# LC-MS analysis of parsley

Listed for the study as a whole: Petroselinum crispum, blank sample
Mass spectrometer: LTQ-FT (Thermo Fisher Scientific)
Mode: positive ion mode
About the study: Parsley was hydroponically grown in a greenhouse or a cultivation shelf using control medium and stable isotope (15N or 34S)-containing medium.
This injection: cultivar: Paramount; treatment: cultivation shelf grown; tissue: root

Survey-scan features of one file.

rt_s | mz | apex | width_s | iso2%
2107 | 959.6723 | 1.2e4 | 58 | -
2113 | 476.2044 | 6.2e4 | 25 | -
2113 | 673.2209 | 1.4e4 | 25 | -
2118 | 444.2065 | 2.5e4 | 31 | -
2118 | 762.7263 | 1.7e4 | 18 | -
2118 | 762.5267 | 1.3e4 | 18 | -
2120 | 536.1609 | 2.3e4 | 18 | -
2123 | 683.2579 | 9.1e4 | 24 | -
2123 | 697.2316 | 7.6e4 | 38 | -
2123 | 732.2691 | 4.5e4 | 38 | -
2123 | 500.2959 | 3.3e4 | 25 | -
2123 | 514.2134 | 2.3e4 | 21 | -
2123 | 503.1752 | 1.8e4 | 17 | -
2123 | 663.2147 | 1.1e4 | 14 | -
2123 | 561.1969 | 1.1e4 | 49 | -
2126 | 365.1372 | 4.1e4 | 35 | -
2126 | 652.8113 | 3.5e4 | 11 | -
2126 | 680.2369 | 2.7e4 | 16 | -
2126 | 472.1808 | 1.6e4 | 24 | -
2126 | 303.1696 | 1.4e4 | 18 | -
2126 | 552.2247 | 1.3e4 | 25 | -
2126 | 433.2067 | 1.1e4 | 31 | -
2128 | 427.1572 | 6.1e4 | 21 | -
2128 | 295.1283 | 3.3e4 | 21 | -
2128 | 903.2425 | 2.8e4 | 15 | -
2131 | 765.2935 | 3.1e4 | 24 | -
2131 | 719.1447 | 1.4e4 | 17 | -
2131 | 457.1104 | 1.3e4 | 21 | -
2131 | 483.2398 | 1.1e4 | 15 | -
2134 | 337.1753 | 1.7e5 | 29 | -
2134 | 434.2010 | 7.4e4 | 29 | -
2134 | 399.1645 | 6.3e4 | 29 | -
2134 | 312.1647 | 6.2e4 | 24 | -
2134 | 743.2015 | 5.0e4 | 16 | -
2134 | 488.2696 | 2.0e4 | 43 | -
2134 | 419.1831 | 1.8e4 | 23 | -
2134 | 750.2037 | 1.7e4 | 62 | -
2134 | 455.1305 | 1.6e4 | 21 | -
2138 | 295.1028 | 2.5e4 | 21 | -
2138 | 426.2328 | 2.0e4 | 19 | -
2138 | 439.1573 | 1.9e4 | 24 | -
2138 | 524.2341 | 1.8e4 | 43 | -
2138 | 436.3415 | 1.7e4 | 236 | -
2138 | 474.2158 | 1.7e4 | 18 | -
2138 | 419.1322 | 1.5e4 | 16 | -
2138 | 403.1585 | 1.4e4 | 19 | -
2138 | 457.1938 | 1.2e4 | 13 | -
2141 | 421.1991 | 7.3e4 | 26 | -
2141 | 363.1647 | 3.1e4 | 37 | -
2141 | 380.1910 | 3.0e4 | 25 | -
2141 | 496.2375 | 2.6e4 | 26 | -
2141 | 381.1765 | 1.8e4 | 25 | -
2152 | 477.1795 | 5.1e4 | 32 | -
2152 | 566.1715 | 3.8e4 | 35 | -
2152 | 934.3159 | 1.9e4 | 23 | -
2156 | 471.2430 | 1.7e5 | 24 | -
2156 | 379.2703 | 6.9e4 | 24 | -
2156 | 339.2021 | 1.7e4 | 18 | -
2161 | 393.2013 | 2.8e4 | 28 | -
2165 | 802.2761 | 4.8e4 | 27 | -
2165 | 434.1288 | 4.4e4 | 34 | -
2165 | 417.1019 | 4.3e4 | 29 | -
2165 | 960.3949 | 2.2e4 | 18 | -
2170 | 661.1967 | 1.2e5 | 29 | -
2170 | 696.2330 | 5.5e4 | 19 | -
2170 | 670.2332 | 3.3e4 | 25 | -
2170 | 828.3513 | 2.8e4 | 28 | -
2170 | 481.2281 | 2.6e4 | 17 | -
2170 | 401.1078 | 2.3e4 | 25 | -
2170 | 365.0623 | 1.8e4 | 28 | -
2170 | 372.1648 | 1.6e4 | 24 | -
2170 | 327.1067 | 1.5e4 | 28 | -
2170 | 340.1599 | 1.5e4 | 19 | -
2170 | 349.0895 | 1.2e4 | 34 | -
2170 | 673.2178 | 1.2e4 | 35 | -
2174 | 768.2552 | 1.2e5 | 20 | 10
2174 | 682.2554 | 6.2e4 | 24 | -
2174 | 754.2761 | 6.1e4 | 20 | -
2174 | 666.2304 | 2.9e4 | 24 | -
2174 | 519.2121 | 2.0e4 | 43 | -
2174 | 453.1382 | 1.6e4 | 19 | -
2174 | 526.2501 | 1.6e4 | 49 | -
2174 | 614.7404 | 1.5e4 | 105 | -
2174 | 309.1904 | 1.3e4 | 33 | -
2174 | 1122.3530 | 1.2e4 | 39 | -
2176 | 502.2480 | 1.1e5 | 33 | -
2176 | 516.1957 | 8.9e4 | 20 | -
2176 | 632.2168 | 3.8e4 | 24 | -
2176 | 425.0921 | 3.6e4 | 39 | -
2176 | 761.2507 | 3.0e4 | 15 | -
2176 | 597.1819 | 2.2e4 | 57 | -
2176 | 435.1295 | 1.7e4 | 38 | -
2176 | 513.2175 | 1.5e4 | 20 | -
2176 | 507.2074 | 1.2e4 | 53 | -
2180 | 312.1653 | 3.3e4 | 20 | -
2185 | 478.1374 | 9.1e4 | 26 | -
2185 | 541.2618 | 7.3e4 | 21 | -
2185 | 473.1897 | 6.4e4 | 15 | -
2185 | 773.2079 | 1.6e4 | 30 | -
2190 | 504.2185 | 4.9e4 | 20 | -
